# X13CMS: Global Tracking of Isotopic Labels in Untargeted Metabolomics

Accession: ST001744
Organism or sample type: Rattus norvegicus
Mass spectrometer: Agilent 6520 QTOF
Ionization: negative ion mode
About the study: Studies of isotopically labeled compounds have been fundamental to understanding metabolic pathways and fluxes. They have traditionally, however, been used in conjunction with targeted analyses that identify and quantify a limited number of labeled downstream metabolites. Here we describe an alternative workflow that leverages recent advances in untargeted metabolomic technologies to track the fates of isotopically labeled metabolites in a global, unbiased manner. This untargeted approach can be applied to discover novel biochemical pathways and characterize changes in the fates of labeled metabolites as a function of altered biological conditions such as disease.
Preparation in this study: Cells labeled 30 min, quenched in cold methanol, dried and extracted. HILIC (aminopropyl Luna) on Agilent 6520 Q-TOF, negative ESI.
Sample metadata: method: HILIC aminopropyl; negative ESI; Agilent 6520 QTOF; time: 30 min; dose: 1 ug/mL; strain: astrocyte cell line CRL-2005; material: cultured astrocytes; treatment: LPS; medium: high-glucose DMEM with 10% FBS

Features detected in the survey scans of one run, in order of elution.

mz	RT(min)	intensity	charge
1248.980	17.18	2.8e3	-
1295.482	17.18	2.6e3	-
1353.970	17.18	2.4e3	-
183.962	17.18	2.3e3	-
1237.521	17.18	2.3e3	-
944.022	17.20	6.7e3	-
863.025	17.20	3.2e3	-
1469.985	17.20	2.9e3	1
1010.487	17.20	2.8e3	-
1225.969	17.20	2.7e3	-
702.994	17.20	2.4e3	-
972.988	17.21	2.8e3	-
808.994	17.21	2.7e3	-
1286.974	17.21	2.6e3	-
1256.484	17.21	2.4e3	2
977.989	17.23	6.9e3	-
207.012	17.23	3.4e3	-
899.502	17.23	3.0e3	-
1225.495	17.23	3.0e3	-
1411.984	17.23	2.9e3	-
885.488	17.23	2.9e3	-
858.501	17.23	2.9e3	-
1404.951	17.23	2.6e3	-
782.024	17.23	2.4e3	-
1231.978	17.23	2.3e3	-
885.978	17.25	3.9e3	-
844.988	17.25	3.0e3	-
1061.983	17.25	2.9e3	-
1277.499	17.25	2.5e3	-
1297.977	17.25	2.5e3	-
673.981	17.26	6.2e3	-
1080.465	17.26	2.9e3	-
1052.971	17.26	2.6e3	-
1327.980	17.26	2.5e3	-
768.009	17.26	2.4e3	-
1457.960	17.26	2.3e3	-
978.988	17.28	5.9e3	-
858.041	17.28	4.1e3	-
453.020	17.28	3.0e3	-
670.000	17.28	2.6e3	-
